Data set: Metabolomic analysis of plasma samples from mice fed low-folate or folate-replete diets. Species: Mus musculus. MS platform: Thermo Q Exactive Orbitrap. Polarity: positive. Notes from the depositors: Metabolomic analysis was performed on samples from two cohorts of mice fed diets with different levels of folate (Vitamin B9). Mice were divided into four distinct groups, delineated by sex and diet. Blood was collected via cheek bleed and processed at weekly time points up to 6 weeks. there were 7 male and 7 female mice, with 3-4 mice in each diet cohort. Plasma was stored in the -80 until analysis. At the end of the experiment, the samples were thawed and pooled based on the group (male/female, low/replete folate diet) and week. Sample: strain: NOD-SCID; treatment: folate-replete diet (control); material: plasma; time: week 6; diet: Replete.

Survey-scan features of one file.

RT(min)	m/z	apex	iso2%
4.34	621.314	7.4e4	-
4.34	123.117	7.2e4	-
4.36	176.038	3.3e5	-
4.36	167.118	8.5e4	-
4.38	85.076	8.1e5	-
4.38	195.113	1.1e5	-
4.38	242.113	1.0e5	-
4.38	829.753	8.2e4	-
4.38	168.102	8.2e4	-
4.38	188.038	8.1e4	-
4.38	86.951	7.9e4	-
4.40	136.062	4.0e5	-
4.40	115.075	9.8e4	-
4.40	92.008	7.1e4	-
4.40	102.063	6.8e4	-
4.42	212.085	4.1e5	-
4.42	212.178	1.6e5	-
4.42	179.092	7.6e4	-
4.42	193.095	7.6e4	-
4.44	100.076	4.5e5	-
4.44	271.092	2.5e5	-
4.44	164.092	1.7e5	-
4.44	208.108	1.2e5	-
4.44	112.076	1.2e5	-
4.44	86.951	9.0e4	-
4.46	158.081	4.3e5	-
4.46	296.149	1.2e5	-
4.46	836.077	1.0e5	-
4.46	134.027	9.4e4	-
4.46	175.148	9.1e4	-
4.46	280.263	6.8e4	-
4.48	160.097	3.4e5	-
4.48	132.066	2.0e5	-
4.48	192.102	1.3e5	-
4.48	126.055	1.0e5	-
4.48	84.508	9.2e4	-
4.48	96.044	9.1e4	-
4.48	130.055	8.7e4	-
4.50	217.118	4.4e5	-
4.50	176.156	1.6e5	-
4.50	212.014	1.5e5	-
4.50	336.193	1.0e5	-
4.50	74.068	1.0e5	-
4.50	324.092	7.6e4	-
4.50	168.113	7.2e4	-
4.52	434.334	1.1e5	-
4.52	223.108	9.9e4	-
4.52	98.060	8.9e4	-
4.52	174.076	8.4e4	-
4.54	115.087	3.6e5	-
4.54	205.134	1.7e5	-
4.54	220.113	1.1e5	-
4.54	445.165	9.2e4	-
4.54	137.071	6.8e4	-
4.56	176.083	7.0e5	-
4.56	103.087	6.1e5	-
4.56	110.071	2.8e5	-
4.56	176.081	2.1e5	-
4.56	139.042	2.0e5	-
4.56	114.061	1.7e5	-
4.56	123.092	1.3e5	-
4.56	142.098	9.3e4	-
4.56	387.179	9.0e4	-
4.56	148.087	8.7e4	-
4.56	298.115	6.9e4	-
4.58	166.098	7.8e5	-
4.58	221.121	7.3e5	-
4.58	210.134	1.9e5	-
4.58	176.079	1.7e5	-
4.58	163.133	1.7e5	-
4.58	99.055	1.4e5	-
4.58	176.107	1.3e5	-
4.58	199.108	1.2e5	-
4.58	176.118	1.2e5	-
4.58	448.118	9.0e4	-
4.58	107.070	7.6e4	-
4.58	153.091	6.8e4	-
4.60	160.133	1.8e5	-
4.60	212.175	1.3e5	-
4.60	260.176	1.3e5	-
4.60	219.196	1.1e5	-
4.60	165.102	9.9e4	-
4.60	152.071	9.3e4	-
4.60	280.162	8.1e4	-
4.60	617.179	8.0e4	-
4.60	117.054	7.4e4	-
4.62	254.069	1.6e5	-
4.62	172.061	1.3e5	-
4.62	219.174	9.1e4	-
4.62	98.984	7.2e4	-
4.62	149.020	7.2e4	-
4.64	198.074	1.0e6	-
4.64	171.077	7.7e5	-
4.64	165.114	5.7e5	-
4.64	220.056	3.9e5	-
4.64	114.098	3.1e5	-
4.64	151.098	3.0e5	-
4.64	289.150	1.6e5	-
4.64	421.200	1.1e5	-
4.64	134.071	9.6e4	-
4.64	117.118	8.7e4	-
4.64	139.112	8.7e4	-
4.64	114.079	8.5e4	-
4.64	336.181	8.0e4	-
4.64	115.095	7.4e4	-
4.66	131.034	7.5e5	-
4.66	138.055	4.2e5	-
4.66	328.173	3.8e5	-
4.66	86.071	2.5e5	-
4.66	186.076	1.9e5	-
4.66	212.081	1.4e5	-
4.66	621.314	1.2e5	-
4.66	121.028	9.7e4	-
4.66	195.088	9.1e4	-
4.66	92.008	7.7e4	-
4.66	628.537	6.8e4	-
4.66	127.087	6.8e4	-
4.68	325.154	9.6e5	-
4.68	176.098	5.4e5	-
4.68	177.089	4.5e5	-
4.68	230.144	4.2e5	-
4.68	118.082	3.1e5	-
4.68	129.105	2.8e5	-
4.68	85.028	2.4e5	-
4.68	289.047	2.0e5	-
4.68	139.067	1.7e5	-
4.68	292.065	1.4e5	-
4.68	233.163	1.2e5	-
4.68	180.063	1.0e5	-
4.68	208.191	9.0e4	-
4.68	186.185	8.2e4	-
4.68	86.951	7.5e4	-
4.70	115.063	7.3e5	-
4.70	136.048	4.0e5	-
4.70	124.039	2.6e5	-
4.70	291.045	9.7e4	-
4.70	216.196	8.6e4	-
4.70	131.047	7.4e4	-
4.72	176.102	4.4e5	-
4.72	114.099	2.8e5	-
4.72	176.155	2.5e5	-
4.72	114.035	2.2e5	-
4.72	238.119	2.1e5	-
4.72	167.076	2.1e5	-
4.72	176.032	2.0e5	-
4.72	242.158	9.0e4	-
4.72	496.277	8.8e4	-
4.72	89.090	8.3e4	-
4.72	243.103	7.7e4	-
4.72	167.107	7.2e4	-
4.74	202.108	4.2e5	-
4.74	231.124	2.5e5	-
4.74	326.157	1.6e5	-
4.74	213.113	1.6e5	-
4.74	195.123	1.1e5	-
4.74	100.039	8.2e4	-
4.74	245.113	7.5e4	-
4.76	342.160	4.4e5	-
4.76	176.086	3.5e5	-
4.76	208.072	2.9e5	-
4.76	184.097	1.8e5	-
4.76	116.079	1.7e5	-
4.76	130.065	1.2e5	-
4.76	243.149	8.4e4	-
4.76	123.040	7.9e4	-
4.76	848.768	6.9e4	-
4.76	225.123	6.7e4	-
4.78	446.121	2.7e5	-
4.78	193.083	2.4e5	-
4.78	217.015	2.0e5	-
4.78	445.165	8.6e4	-
4.78	169.134	8.2e4	-
4.80	116.071	6.8e5	-
4.80	242.100	5.1e5	-
4.80	137.046	3.0e5	-
4.80	211.169	1.1e5	-
4.80	190.061	1.1e5	-
4.80	705.581	8.0e4	-
4.80	214.086	7.4e4	-
4.80	796.583	7.4e4	-
4.80	91.971	7.0e4	-
4.82	215.139	3.8e5	-
4.82	451.157	3.5e5	-
4.82	248.064	2.8e5	-
4.82	87.510	1.0e5	-
4.82	90.066	8.9e4	-
4.82	134.118	8.5e4	-
4.82	159.113	8.2e4	-
4.82	168.113	6.8e4	-
4.84	85.076	3.6e5	-
4.84	116.034	2.2e5	-
4.84	168.150	1.4e5	-
4.84	88.039	1.2e5	-
4.84	152.071	7.3e4	-
4.86	241.155	5.0e5	-
4.86	120.076	2.4e5	-
4.86	147.984	1.4e5	-
4.86	245.095	1.2e5	-
4.88	144.138	5.4e5	-
4.88	149.081	2.9e5	-
4.88	184.058	2.1e5	-
4.88	437.170	1.6e5	-
4.88	171.063	1.3e5	-
4.88	87.510	1.1e5	-
4.88	621.564	1.1e5	-
4.88	86.951	1.1e5	-
4.88	193.159	1.0e5	-
4.88	97.040	1.0e5	-
4.88	271.166	8.8e4	-
4.88	775.393	8.3e4	-
4.88	167.034	7.8e4	-
4.88	273.145	6.9e4	-
4.90	212.085	5.7e5	-
4.90	119.073	1.7e5	-
4.90	166.107	1.5e5	-
4.90	757.555	1.4e5	-
4.90	190.098	1.4e5	-
4.90	201.087	1.0e5	-
4.90	763.594	1.0e5	-
4.90	271.129	9.7e4	-
4.90	170.093	7.3e4	-
4.90	83.049	6.8e4	-
4.92	181.053	6.9e5	-
4.92	152.047	6.6e5	-
4.92	154.044	2.3e5	-
4.92	90.055	2.0e5	-
4.92	90.066	1.1e5	-
4.92	139.076	1.0e5	-
4.92	226.107	8.2e4	-
4.92	240.134	7.8e4	-
4.94	298.114	4.6e5	-
4.94	163.043	3.0e5	-
4.94	77.038	1.5e5	-
4.94	128.082	1.3e5	-
4.94	371.315	1.1e5	-
4.94	236.917	6.8e4	-
4.96	146.118	6.4e5	-
4.96	886.786	2.3e5	-
4.96	113.060	1.8e5	-
4.96	359.265	1.7e5	-
4.96	245.150	1.5e5	-
4.96	126.091	1.1e5	-
4.96	195.123	8.3e4	-
4.98	120.076	5.8e5	-
4.98	166.081	5.2e5	-
4.98	120.046	3.7e5	-
4.98	166.029	3.3e5	-
4.98	404.218	1.9e5	-
4.98	87.510	1.4e5	-
4.98	120.073	1.2e5	-
4.98	227.139	1.1e5	-
4.98	297.160	1.1e5	-
5.00	882.774	3.6e5	-
5.00	167.084	3.5e5	-
5.00	91.054	3.4e5	-
5.00	338.144	3.2e5	-
5.00	77.038	2.8e5	-
5.00	212.011	2.1e5	-
5.00	113.035	1.5e5	-
5.00	176.051	1.4e5	-
5.00	129.111	1.4e5	-
5.00	904.589	1.4e5	-
5.00	353.207	1.3e5	-
5.00	380.173	1.3e5	-
5.00	189.149	1.3e5	-
5.00	781.253	1.2e5	-
5.00	163.076	1.2e5	-
5.00	92.008	1.1e5	-
5.00	109.076	1.1e5	-
5.00	346.132	1.1e5	-
5.00	269.035	1.0e5	-
5.00	91.971	9.8e4	-
5.00	420.332	9.6e4	-
5.00	115.075	8.7e4	-
5.00	689.557	8.5e4	-
5.00	102.091	8.0e4	-
5.02	190.086	5.7e5	-
5.02	210.050	5.2e5	-
5.02	176.121	2.9e5	-
5.02	105.954	2.1e5	-
5.02	176.175	1.9e5	-
5.02	447.347	1.5e5	-
5.02	79.054	1.4e5	-
5.02	215.103	1.3e5	-
5.02	90.065	1.1e5	-
5.02	396.168	1.1e5	-
5.02	161.096	1.1e5	-
5.02	92.045	1.1e5	-
5.04	140.079	6.3e5	-
5.04	237.105	4.4e5	-
5.04	213.094	3.7e5	-
5.04	144.081	3.5e5	-
5.04	107.049	3.0e5	-
5.04	178.118	2.5e5	-
5.04	217.140	2.5e5	-
5.04	886.116	2.3e5	-
5.04	152.108	1.8e5	-
5.04	212.112	1.2e5	-
5.04	203.184	1.2e5	-
5.04	167.034	9.8e4	-
5.04	418.107	9.7e4	-
5.04	836.545	8.7e4	-
5.04	167.101	7.1e4	-
5.06	166.079	7.3e5	-
5.06	158.090	7.3e5	-
5.06	120.077	6.8e5	-
5.06	86.060	5.0e5	-
5.06	87.399	2.7e5	-
5.06	84.396	2.0e5	-
5.06	244.064	1.9e5	-
5.06	165.076	1.8e5	-
5.06	104.058	1.8e5	-
5.06	284.124	1.6e5	-
5.06	98.077	1.4e5	-
5.06	84.508	1.4e5	-
5.06	188.068	1.2e5	-
5.06	110.078	1.2e5	-
5.06	416.028	1.1e5	-
5.06	787.662	9.9e4	-
5.06	87.175	9.0e4	-
5.06	434.038	8.9e4	-
5.06	157.086	8.7e4	-
5.06	90.177	7.8e4	-
5.06	901.802	7.5e4	-
5.08	120.077	4.0e5	-
5.08	166.144	3.8e5	-
5.08	212.104	3.4e5	-
5.08	199.117	3.3e5	-
5.08	121.078	3.2e5	-
5.08	548.297	2.7e5	-
5.08	114.073	2.5e5	-
5.08	290.269	2.0e5	-
5.08	558.324	1.9e5	-
5.08	127.098	1.5e5	-
5.08	121.065	1.3e5	-
5.08	773.586	1.3e5	-
5.08	246.134	1.3e5	-
5.08	800.615	1.3e5	-
5.08	422.184	1.3e5	-
5.08	394.189	1.3e5	-
5.08	731.605	1.2e5	-
5.08	121.087	1.2e5	-
5.08	120.095	1.0e5	-
5.08	84.508	9.8e4	-
5.08	305.132	9.7e4	-
5.08	211.053	8.3e4	-
5.10	120.085	6.3e5	-
5.10	433.331	3.8e5	-
5.10	93.070	3.4e5	-
5.10	933.458	2.2e5	-
5.10	193.095	1.9e5	-
5.10	174.107	1.6e5	-
5.10	269.074	1.5e5	-
5.10	228.123	1.1e5	-
5.10	89.618	1.1e5	-
5.10	280.121	1.0e5	-
5.10	244.133	1.0e5	-
5.10	91.971	9.7e4	-
5.12	833.424	8.7e5	-
5.12	214.099	5.8e5	-
5.12	207.113	4.1e5	-
5.12	886.451	3.1e5	-
5.12	169.084	3.1e5	-
5.12	166.031	2.7e5	-
5.12	212.015	2.3e5	-
5.12	338.166	1.5e5	-
5.12	206.140	1.4e5	-
5.12	148.076	1.2e5	-
5.12	180.102	1.2e5	-
5.12	212.078	1.2e5	-
5.12	301.139	1.1e5	-
5.14	194.085	7.1e5	-
5.14	182.085	2.5e5	-
5.14	872.768	1.3e5	-
5.14	522.357	8.9e4	-
5.16	416.110	2.7e5	-
5.16	329.005	2.7e5	-
5.16	146.081	2.3e5	-
5.16	220.077	2.2e5	-
5.16	128.082	1.3e5	-
5.16	97.076	1.2e5	-
5.16	138.066	9.4e4	-
5.16	252.049	8.8e4	-
5.18	117.091	7.5e5	-
5.18	176.122	2.0e5	-
5.18	84.396	1.7e5	-
5.18	286.140	1.7e5	-
5.18	811.665	1.6e5	-
5.18	837.614	1.2e5	-
5.18	137.096	1.0e5	-
5.18	73.076	9.5e4	-
5.18	127.123	7.2e4	-
5.20	835.074	4.1e5	-
5.20	829.753	1.4e5	-
5.20	189.149	1.1e5	-
5.20	621.063	1.1e5	-
5.20	185.092	1.0e5	-
5.20	122.071	8.0e4	-
5.22	829.419	2.9e5	-
5.22	129.066	2.0e5	-
